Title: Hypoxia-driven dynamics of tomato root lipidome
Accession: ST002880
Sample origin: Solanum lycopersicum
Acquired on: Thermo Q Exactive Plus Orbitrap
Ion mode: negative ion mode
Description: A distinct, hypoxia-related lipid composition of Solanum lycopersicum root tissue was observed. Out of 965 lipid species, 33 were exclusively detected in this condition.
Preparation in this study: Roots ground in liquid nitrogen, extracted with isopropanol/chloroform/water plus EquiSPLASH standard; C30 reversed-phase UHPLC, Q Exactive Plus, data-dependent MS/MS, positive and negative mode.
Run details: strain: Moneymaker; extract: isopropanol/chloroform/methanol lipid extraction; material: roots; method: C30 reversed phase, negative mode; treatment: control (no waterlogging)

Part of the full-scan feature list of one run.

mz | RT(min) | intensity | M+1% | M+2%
142.9278 | 11.41 | 2.3e5 | - | -
145.9300 | 11.41 | 1.8e5 | - | -
112.9801 | 11.41 | 1.6e5 | - | -
112.9454 | 11.41 | 1.4e5 | - | -
112.9806 | 11.41 | 1.2e5 | - | -
682.4874 | 11.41 | 1.1e5 | 50 | 12
158.9897 | 11.41 | 9.5e4 | - | -
160.9173 | 11.41 | 7.8e4 | - | -
147.9200 | 11.41 | 6.0e4 | - | -
190.9203 | 11.41 | 5.9e4 | - | -
189.9203 | 11.42 | 4.7e5 | - | -
113.9875 | 11.42 | 4.6e5 | - | -
226.9780 | 11.42 | 4.2e5 | 5 | -
258.9006 | 11.42 | 2.2e5 | - | -
100.9245 | 11.42 | 1.6e5 | - | -
220.8769 | 11.42 | 1.4e5 | - | -
218.8773 | 11.42 | 8.1e4 | - | -
213.9100 | 11.42 | 7.2e4 | - | -
303.8984 | 11.42 | 6.7e4 | 26 | -
257.9084 | 11.42 | 6.3e4 | - | -
136.8904 | 11.42 | 6.1e4 | - | -
101.9226 | 11.42 | 5.8e4 | - | -
190.8875 | 11.42 | 5.7e4 | - | -
101.9400 | 11.42 | 5.7e4 | - | -
112.9894 | 11.42 | 5.7e4 | - | -
114.9326 | 11.43 | 1.6e5 | - | -
114.9884 | 11.43 | 9.4e4 | - | -
200.8581 | 11.43 | 9.3e4 | - | -
224.8797 | 11.43 | 8.2e4 | - | -
771.5002 | 11.44 | 8.9e4 | 29 | -
796.5130 | 11.46 | 2.8e5 | 50 | 16
750.5074 | 11.46 | 1.8e5 | 52 | -
173.9252 | 11.46 | 1.1e5 | - | -
770.4977 | 11.46 | 1.9e5 | - | -
113.0225 | 11.46 | 1.6e5 | - | -
112.9803 | 11.46 | 1.3e5 | - | -
158.9898 | 11.46 | 9.3e4 | - | -
754.5392 | 11.46 | 5.6e4 | - | -
138.0184 | 11.47 | 1.0e5 | - | -
248.9602 | 11.49 | 1.1e5 | - | -
146.9223 | 11.51 | 1.0e5 | - | -
112.9808 | 11.51 | 8.4e4 | - | -
145.0494 | 11.55 | 1.7e5 | - | -
693.4742 | 11.55 | 9.7e4 | 38 | -
826.4781 | 11.55 | 6.2e4 | - | -
705.4715 | 11.59 | 1.5e5 | 43 | -
826.6430 | 11.60 | 6.3e4 | - | -
113.0232 | 11.61 | 6.6e4 | - | -
889.5296 | 11.64 | 6.1e4 | - | -
826.4780 | 11.68 | 8.0e4 | - | -
116.9194 | 11.73 | 1.4e5 | - | -
644.4933 | 11.74 | 5.6e4 | - | -
837.5293 | 11.77 | 6.7e4 | 57 | 25
889.5300 | 11.79 | 6.2e4 | - | -
742.5475 | 11.80 | 4.5e5 | 46 | 11
985.6101 | 11.81 | 4.2e5 | 58 | 21
231.9313 | 11.81 | 1.7e5 | - | -
791.5292 | 11.81 | 6.0e4 | 52 | -
959.5946 | 11.83 | 4.4e5 | 58 | 19
719.4872 | 11.85 | 1.7e5 | 39 | 12
112.9802 | 11.85 | 8.6e4 | - | -
578.4190 | 11.85 | 7.8e4 | - | -
112.9799 | 11.86 | 7.2e4 | - | -
116.9197 | 11.87 | 2.5e5 | - | -
741.4714 | 11.87 | 1.4e5 | 43 | 11
146.9225 | 11.87 | 1.1e5 | - | -
670.4536 | 11.88 | 2.0e5 | - | -
112.9457 | 11.89 | 9.3e4 | - | -
113.0227 | 11.91 | 1.1e5 | - | -
149.9357 | 11.91 | 2.9e5 | - | -
113.9875 | 11.91 | 2.7e5 | - | -
715.4558 | 11.91 | 8.3e4 | - | -
112.9874 | 11.91 | 6.6e4 | - | -
101.9322 | 11.91 | 6.1e4 | - | -
226.9780 | 11.91 | 5.5e4 | - | -
467.3296 | 11.92 | 1.1e5 | 35 | 28
814.5608 | 11.92 | 1.0e5 | 49 | 11
112.9801 | 11.92 | 9.9e4 | - | -
100.9321 | 11.93 | 4.9e5 | - | -
113.0239 | 11.95 | 6.7e4 | - | -
145.9300 | 11.95 | 6.6e4 | - | -
886.5353 | 11.95 | 2.6e5 | 59 | 25
840.5452 | 11.95 | 1.9e5 | 45 | -
790.5513 | 11.95 | 1.3e5 | 22 | -
726.5500 | 11.95 | 1.1e5 | - | -
138.0184 | 11.95 | 9.0e4 | - | -
762.5299 | 11.95 | 7.5e4 | 35 | 32
118.9228 | 11.95 | 6.4e4 | - | -
100.9321 | 11.96 | 4.6e5 | - | -
113.9875 | 11.97 | 2.5e5 | - | -
116.9196 | 11.97 | 2.5e5 | - | -
112.9446 | 11.97 | 7.7e4 | - | -
859.5339 | 11.98 | 3.2e5 | 51 | 22
767.5313 | 11.98 | 2.0e5 | 53 | 11
142.9277 | 11.98 | 9.8e4 | - | -
131.9143 | 11.98 | 5.9e4 | - | -
113.9248 | 11.98 | 1.1e5 | - | -
112.9808 | 12.01 | 6.6e4 | - | -
212.9102 | 12.02 | 7.1e4 | - | -
429.3583 | 12.03 | 6.4e4 | 30 | -
951.2342 | 12.05 | 1.7e5 | 80 | -
954.2319 | 12.05 | 6.9e4 | - | -
131.0337 | 12.08 | 1.1e5 | - | -
129.0180 | 12.08 | 6.6e4 | - | -
146.9224 | 12.09 | 8.7e4 | - | -
100.9321 | 12.11 | 3.5e5 | - | -
101.9322 | 12.11 | 5.7e4 | - | -
136.8903 | 12.14 | 5.5e4 | - | -
134.8933 | 12.17 | 1.8e5 | - | -
561.5229 | 12.18 | 6.7e4 | 37 | -
830.5699 | 12.20 | 5.7e4 | 29 | -
701.4957 | 12.21 | 3.2e5 | - | -
852.5749 | 12.21 | 6.0e4 | 51 | -
887.4383 | 12.21 | 5.7e4 | 59 | -
831.5299 | 12.25 | 1.1e5 | 44 | -
760.5569 | 12.25 | 6.6e4 | 49 | -
767.5306 | 12.26 | 6.9e4 | 48 | -
100.9321 | 12.27 | 3.5e5 | - | -
845.4277 | 12.28 | 1.4e5 | 53 | 20
598.5054 | 12.28 | 3.0e5 | 38 | 11
112.9802 | 12.30 | 6.8e4 | - | -
742.5026 | 12.32 | 4.4e5 | 45 | 13
595.4215 | 12.32 | 2.2e5 | - | -
666.4928 | 12.32 | 8.6e4 | 46 | -
112.9803 | 12.33 | 7.6e4 | - | -
596.4252 | 12.34 | 9.9e4 | 20 | -
405.3373 | 12.35 | 4.4e5 | 31 | 6
100.9321 | 12.35 | 4.3e5 | - | -
112.9454 | 12.35 | 8.8e4 | - | -
112.9800 | 12.36 | 9.1e4 | - | -
753.5416 | 12.37 | 4.9e5 | 44 | 11
596.4895 | 12.37 | 1.8e5 | 41 | -
146.9224 | 12.37 | 9.7e4 | - | -
710.4668 | 12.37 | 8.9e4 | - | -
664.4772 | 12.39 | 1.7e5 | 39 | -
113.0227 | 12.40 | 1.1e5 | - | -
756.5186 | 12.40 | 1.0e5 | 51 | 9
771.5184 | 12.40 | 7.8e4 | - | -
149.9357 | 12.41 | 2.7e5 | - | -
835.5583 | 12.41 | 8.4e4 | - | -
146.9223 | 12.44 | 9.0e4 | - | -
100.9321 | 12.46 | 4.4e5 | - | -
146.9223 | 12.49 | 1.1e5 | - | -
138.0184 | 12.50 | 9.1e4 | - | -
112.9803 | 12.51 | 1.1e5 | - | -
756.5627 | 12.51 | 7.7e4 | 39 | -
973.6104 | 12.52 | 2.4e5 | 58 | 21
707.4870 | 12.52 | 1.5e5 | 45 | -
113.9248 | 12.52 | 1.4e5 | - | -
220.8769 | 12.52 | 1.1e5 | - | -
859.5340 | 12.53 | 3.3e5 | 52 | 13
117.9349 | 12.53 | 2.4e5 | - | -
219.8781 | 12.53 | 1.1e5 | - | -
218.8773 | 12.53 | 7.0e4 | - | -
776.5448 | 12.54 | 1.7e5 | 51 | 13
147.9200 | 12.54 | 6.7e4 | - | -
112.9802 | 12.58 | 1.2e5 | - | -
798.5285 | 12.59 | 1.1e5 | 56 | -
130.9277 | 12.59 | 7.2e4 | - | -
112.9802 | 12.60 | 1.6e5 | - | -
138.0184 | 12.62 | 9.5e4 | 12 | -
149.9357 | 12.64 | 3.1e5 | - | -
156.9799 | 12.64 | 2.6e5 | - | -
226.9780 | 12.64 | 2.6e5 | - | -
117.9177 | 12.64 | 1.2e5 | - | -
781.5477 | 12.64 | 7.9e4 | 53 | -
221.8782 | 12.64 | 6.7e4 | - | -
873.5494 | 12.64 | 6.6e4 | 59 | 13
145.9224 | 12.65 | 3.5e5 | - | -
683.4657 | 12.65 | 1.8e5 | 48 | -
764.5232 | 12.65 | 1.6e5 | 46 | -
786.5736 | 12.65 | 9.5e4 | 55 | -
189.9203 | 12.66 | 3.0e5 | - | -
131.9143 | 12.68 | 9.3e4 | - | -
113.9875 | 12.68 | 4.5e5 | - | -
117.9349 | 12.68 | 2.7e5 | - | -
133.9223 | 12.68 | 1.7e5 | - | -
112.9874 | 12.68 | 1.2e5 | - | -
145.9300 | 12.68 | 1.2e5 | - | -
103.0386 | 12.68 | 1.2e5 | - | -
114.9327 | 12.68 | 1.1e5 | - | -
100.9245 | 12.68 | 1.0e5 | - | -
101.9323 | 12.68 | 1.0e5 | - | -
114.9884 | 12.68 | 9.7e4 | - | -
158.9898 | 12.68 | 9.1e4 | - | -
772.5135 | 12.69 | 4.9e5 | 46 | 11
222.8777 | 12.69 | 1.7e5 | - | -
134.8934 | 12.69 | 1.7e5 | - | -
142.9278 | 12.69 | 1.6e5 | - | -
160.9727 | 12.69 | 1.6e5 | - | -
118.9228 | 12.69 | 1.3e5 | - | -
739.5405 | 12.69 | 1.2e5 | - | -
118.9255 | 12.69 | 7.2e4 | - | -
160.9173 | 12.69 | 6.2e4 | - | -
224.8797 | 12.71 | 8.0e4 | - | -
136.8903 | 12.71 | 5.5e4 | - | -
116.9195 | 12.72 | 4.8e5 | 9 | -
212.9102 | 12.72 | 3.2e5 | - | -
258.9007 | 12.72 | 1.3e5 | - | -
216.8790 | 12.72 | 1.0e5 | - | -
784.5136 | 12.73 | 2.1e5 | 49 | -
129.0544 | 12.73 | 8.0e4 | - | -
173.9252 | 12.73 | 6.7e4 | - | -
793.5142 | 12.74 | 2.6e5 | 47 | 13
112.9805 | 12.74 | 1.6e5 | - | -
160.9781 | 12.74 | 5.9e4 | - | -
112.9448 | 12.75 | 1.3e5 | - | -
138.0184 | 12.76 | 1.1e5 | - | -
248.9602 | 12.78 | 7.6e4 | - | -
764.5456 | 12.79 | 1.3e5 | - | -
112.9463 | 12.80 | 6.1e4 | - | -
113.0230 | 12.81 | 1.1e5 | - | -
113.0233 | 12.90 | 7.9e4 | - | -
475.3791 | 12.92 | 5.9e4 | 36 | -
113.0230 | 12.98 | 6.5e4 | - | -
756.5183 | 12.99 | 7.7e4 | 49 | -
733.5031 | 13.04 | 6.2e4 | 46 | -
689.4948 | 13.05 | 1.0e5 | 24 | -
113.0229 | 13.06 | 6.7e4 | - | -
767.5312 | 13.07 | 9.2e4 | 43 | 11
891.5446 | 13.07 | 9.1e4 | 52 | 18
688.4921 | 13.07 | 3.2e5 | - | -
797.5422 | 13.11 | 9.7e4 | 53 | -
112.9449 | 13.13 | 6.7e4 | - | -
112.9802 | 13.14 | 8.6e4 | - | -
113.0229 | 13.15 | 1.2e5 | - | -
113.9875 | 13.18 | 2.7e5 | - | -
790.5608 | 13.20 | 1.8e5 | 50 | 12
121.0281 | 13.20 | 1.1e5 | - | -
146.9224 | 13.20 | 1.1e5 | - | -
397.3686 | 13.21 | 1.3e5 | - | -
112.9452 | 13.22 | 9.8e4 | - | -
113.0238 | 13.22 | 5.9e4 | - | -
138.0184 | 13.23 | 8.9e4 | - | -
565.5097 | 13.24 | 1.1e5 | 30 | 32
529.5310 | 13.24 | 9.7e4 | 35 | -
600.5209 | 13.24 | 9.5e4 | - | -
835.5343 | 13.25 | 4.9e5 | 46 | 15
592.5287 | 13.26 | 1.7e5 | 35 | 11
987.6260 | 13.26 | 1.3e5 | 72 | -
642.5199 | 13.26 | 1.3e5 | - | -
100.9321 | 13.28 | 3.6e5 | - | -
718.4749 | 13.28 | 1.0e5 | 26 | -
112.9804 | 13.29 | 1.1e5 | - | -
113.9874 | 13.30 | 3.2e5 | - | -
117.9350 | 13.30 | 1.4e5 | - | -
112.9874 | 13.30 | 8.5e4 | - | -
112.9463 | 13.30 | 7.2e4 | - | -
100.9245 | 13.30 | 5.6e4 | - | -
717.4714 | 13.31 | 2.4e5 | - | -
116.9194 | 13.31 | 2.4e5 | - | -
226.9780 | 13.31 | 1.3e5 | - | -
786.5733 | 13.31 | 7.8e4 | 48 | 20
580.4945 | 13.32 | 8.5e4 | 32 | -
812.5449 | 13.32 | 7.1e4 | 41 | -
697.4815 | 13.32 | 6.2e4 | 40 | -
113.0228 | 13.33 | 1.4e5 | - | -
212.9102 | 13.33 | 1.2e5 | - | -
145.9300 | 13.33 | 6.0e4 | - | -
112.9459 | 13.36 | 8.5e4 | - | -
219.8781 | 13.40 | 9.9e4 | - | -
134.8934 | 13.40 | 9.6e4 | - | -
807.5298 | 13.44 | 1.4e5 | 47 | 18
218.8773 | 13.45 | 6.1e4 | - | -
863.4372 | 13.46 | 6.3e4 | - | -
216.8790 | 13.47 | 8.5e4 | - | -
598.5050 | 13.47 | 6.9e4 | 37 | -
854.5920 | 13.49 | 1.3e5 | - | -
662.5004 | 13.49 | 6.1e4 | 52 | -
224.8797 | 13.49 | 6.1e4 | - | -
149.9357 | 13.50 | 2.3e5 | 5 | -
221.8782 | 13.51 | 5.9e4 | - | -
222.8776 | 13.52 | 1.5e5 | - | -
855.5953 | 13.52 | 6.3e4 | - | -
100.9321 | 13.53 | 3.4e5 | - | -
714.5738 | 13.53 | 1.2e5 | 41 | -
220.8769 | 13.53 | 9.9e4 | - | -
845.5460 | 13.54 | 5.7e4 | 55 | -
814.4337 | 13.55 | 7.7e4 | - | -
781.5730 | 13.57 | 6.4e4 | 44 | -
715.1163 | 13.58 | 5.6e4 | 113 | -
718.5198 | 13.59 | 6.7e4 | - | -
747.5183 | 13.60 | 5.0e5 | 46 | -
112.9806 | 13.60 | 5.7e4 | - | -
112.9798 | 13.63 | 8.0e4 | - | -
146.9224 | 13.64 | 1.1e5 | - | -
112.9460 | 13.66 | 6.9e4 | - | -
113.0234 | 13.67 | 1.0e5 | - | -
112.9800 | 13.69 | 8.4e4 | - | -
702.5080 | 13.70 | 5.7e4 | - | -
113.0228 | 13.72 | 1.0e5 | - | -
800.5450 | 13.73 | 2.0e5 | - | -
773.5340 | 13.74 | 2.2e5 | 49 | 13
112.9804 | 13.75 | 7.9e4 | - | -
112.9457 | 13.75 | 7.8e4 | - | -
113.0228 | 13.77 | 1.0e5 | - | -
861.5499 | 13.79 | 4.0e5 | 51 | 14
975.6260 | 13.79 | 2.2e5 | 56 | 22
473.3634 | 13.79 | 9.6e4 | 33 | -
112.9804 | 13.80 | 8.6e4 | - | -
112.9457 | 13.80 | 7.9e4 | - | -
100.9321 | 13.81 | 3.1e5 | - | -
112.9447 | 13.81 | 8.0e4 | - | -
116.9195 | 13.86 | 2.3e5 | - | -
801.5484 | 13.86 | 9.3e4 | - | -
987.6263 | 13.87 | 8.3e4 | 59 | -
134.8937 | 13.89 | 1.5e5 | - | -
113.0231 | 13.89 | 1.1e5 | - | -
844.5981 | 13.90 | 1.3e5 | - | -
112.9801 | 13.91 | 1.2e5 | - | -
112.9443 | 13.91 | 7.8e4 | - | -
113.9875 | 13.92 | 3.8e5 | - | -
134.8934 | 13.93 | 1.7e5 | - | -
248.9602 | 13.93 | 1.3e5 | - | -
112.9455 | 13.93 | 1.3e5 | - | -
158.9898 | 13.93 | 7.5e4 | - | -
849.5499 | 13.96 | 2.4e5 | 52 | 17
112.9801 | 13.98 | 1.3e5 | - | -
708.5457 | 13.98 | 1.1e5 | - | -
113.9875 | 14.00 | 4.6e5 | - | -
443.3530 | 14.00 | 1.7e5 | 36 | 5
128.0340 | 14.00 | 6.1e4 | - | -
837.5734 | 14.01 | 1.1e5 | 58 | 18
112.9806 | 14.02 | 1.4e5 | - | -
158.9898 | 14.02 | 8.7e4 | - | -
695.4659 | 14.02 | 6.4e4 | - | -
113.9875 | 14.04 | 4.7e5 | - | -
766.5393 | 14.04 | 3.9e5 | 53 | 17
113.0230 | 14.04 | 1.7e5 | 4 | -
121.0281 | 14.04 | 1.4e5 | - | -
682.5239 | 14.04 | 5.5e4 | 59 | -
113.9248 | 14.05 | 1.5e5 | - | -
786.5292 | 14.06 | 4.4e5 | 44 | 14
685.4814 | 14.06 | 3.4e5 | 38 | -
226.9780 | 14.06 | 3.2e5 | 6 | -
113.0229 | 14.06 | 1.8e5 | 4 | -
103.0386 | 14.06 | 1.1e5 | - | -
258.9007 | 14.06 | 6.2e4 | - | -
731.4873 | 14.06 | 5.8e4 | 46 | -
116.9195 | 14.06 | 3.6e5 | - | -
117.9350 | 14.06 | 2.5e5 | - | -
112.9803 | 14.06 | 1.6e5 | - | -
697.4815 | 14.07 | 5.7e4 | 43 | -
146.9221 | 14.10 | 9.7e4 | - | -
113.0241 | 14.10 | 8.4e4 | - | -
149.9357 | 14.10 | 3.2e5 | - | -
129.0180 | 14.10 | 7.2e4 | - | -
680.5087 | 14.10 | 6.2e4 | 40 | -
112.9458 | 14.12 | 1.3e5 | - | -
146.9224 | 14.19 | 9.5e4 | 6 | -
158.9898 | 14.19 | 7.6e4 | - | -
103.0386 | 14.21 | 1.0e5 | - | -
134.8933 | 14.23 | 1.5e5 | - | -
146.9225 | 14.25 | 1.2e5 | - | -
134.8937 | 14.26 | 1.4e5 | - | -
113.0229 | 14.27 | 1.2e5 | - | -
112.9803 | 14.27 | 1.1e5 | - | -
146.9224 | 14.28 | 9.5e4 | - | -
568.3855 | 14.28 | 6.2e4 | - | -
954.6592 | 14.31 | 1.9e5 | 64 | -
567.3820 | 14.32 | 1.7e5 | - | -
742.5302 | 14.32 | 7.8e4 | - | -
569.3783 | 14.34 | 5.9e4 | 36 | -
702.5081 | 14.37 | 3.9e5 | 41 | 10
112.9448 | 14.37 | 1.3e5 | - | -
773.5339 | 14.37 | 1.1e5 | - | -
778.5603 | 14.37 | 1.1e5 | 43 | -
766.5392 | 14.37 | 7.2e4 | 44 | -
117.9349 | 14.38 | 2.1e5 | - | -
112.9804 | 14.38 | 1.4e5 | - | -
146.9224 | 14.38 | 1.0e5 | - | -
937.6107 | 14.38 | 6.2e4 | 61 | -
113.0227 | 14.41 | 1.4e5 | - | -
754.5393 | 14.45 | 3.5e5 | 49 | 13
112.9453 | 14.45 | 1.3e5 | - | -
761.5339 | 14.47 | 1.8e5 | 44 | 15
867.5453 | 14.47 | 1.4e5 | 53 | 14
146.9225 | 14.47 | 1.1e5 | - | -
411.3844 | 14.47 | 2.9e5 | 27 | -
523.3557 | 14.49 | 6.6e4 | 39 | 32
431.3529 | 14.50 | 7.2e4 | - | -
100.9321 | 14.51 | 3.8e5 | - | -
603.3400 | 14.51 | 1.3e5 | - | -
112.9454 | 14.52 | 1.3e5 | - | -
601.3432 | 14.53 | 2.2e5 | 33 | -
842.5917 | 14.53 | 1.8e5 | 56 | -
112.9802 | 14.53 | 1.4e5 | - | -
807.5855 | 14.56 | 5.9e4 | 22 | -
248.9602 | 14.63 | 2.7e5 | - | -
112.9806 | 14.63 | 1.3e5 | - | -
146.9224 | 14.63 | 1.0e5 | - | -
113.9875 | 14.64 | 5.0e5 | - | -
963.6260 | 14.64 | 2.7e5 | 52 | 18
825.5735 | 14.64 | 2.4e5 | 51 | 15
893.5605 | 14.64 | 5.5e4 | 52 | 21
112.9449 | 14.65 | 1.5e5 | - | -
113.0220 | 14.66 | 1.1e5 | - | -
116.9196 | 14.66 | 2.8e5 | - | -
587.4680 | 14.68 | 3.7e5 | 40 | 9
117.9349 | 14.68 | 2.1e5 | - | -
